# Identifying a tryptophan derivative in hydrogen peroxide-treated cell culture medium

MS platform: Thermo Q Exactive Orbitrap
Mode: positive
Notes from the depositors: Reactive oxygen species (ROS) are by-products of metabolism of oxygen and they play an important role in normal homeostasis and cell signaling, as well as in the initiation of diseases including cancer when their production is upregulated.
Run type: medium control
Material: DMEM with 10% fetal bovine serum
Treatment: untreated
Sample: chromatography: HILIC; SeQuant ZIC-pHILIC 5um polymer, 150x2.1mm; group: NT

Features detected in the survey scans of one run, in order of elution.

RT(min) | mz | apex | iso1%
9.38 | 233.1340 | 5.0e4 | -
9.38 | 292.0740 | 4.7e4 | -
9.38 | 582.1744 | 4.6e4 | -
9.38 | 242.0181 | 4.5e4 | -
9.38 | 294.1801 | 4.0e4 | -
9.38 | 211.9257 | 3.7e4 | -
9.38 | 212.2621 | 3.6e4 | -
9.38 | 566.1961 | 3.5e4 | -
9.41 | 183.0780 | 3.0e5 | 13
9.41 | 182.2140 | 2.1e5 | -
9.41 | 165.0926 | 1.8e5 | -
9.41 | 145.9853 | 6.0e4 | -
9.41 | 208.1372 | 3.8e4 | -
9.43 | 393.1678 | 2.4e5 | 21
9.43 | 136.0466 | 2.0e5 | -
9.43 | 134.0811 | 2.0e5 | -
9.43 | 165.0163 | 1.6e5 | -
9.43 | 192.0864 | 1.1e5 | -
9.43 | 249.1202 | 7.1e4 | -
9.43 | 337.0640 | 6.6e4 | -
9.43 | 165.0916 | 6.1e4 | -
9.43 | 302.1353 | 4.5e4 | -
9.43 | 89.1079 | 4.2e4 | -
9.43 | 403.1699 | 4.2e4 | -
9.43 | 172.1521 | 3.9e4 | -
9.43 | 423.0827 | 3.7e4 | -
9.43 | 199.0853 | 3.6e4 | -
9.43 | 256.1071 | 3.6e4 | -
9.45 | 250.0501 | 2.3e5 | -
9.45 | 218.1016 | 1.6e5 | 14
9.45 | 222.0966 | 8.5e4 | -
9.45 | 146.0810 | 8.4e4 | -
9.45 | 235.0795 | 8.3e4 | -
9.45 | 183.0399 | 7.4e4 | -
9.45 | 99.0557 | 5.9e4 | -
9.45 | 146.1650 | 4.3e4 | -
9.45 | 166.9799 | 3.7e4 | -
9.45 | 199.1688 | 3.4e4 | -
9.47 | 220.0703 | 3.1e5 | 9
9.47 | 192.1551 | 1.4e5 | -
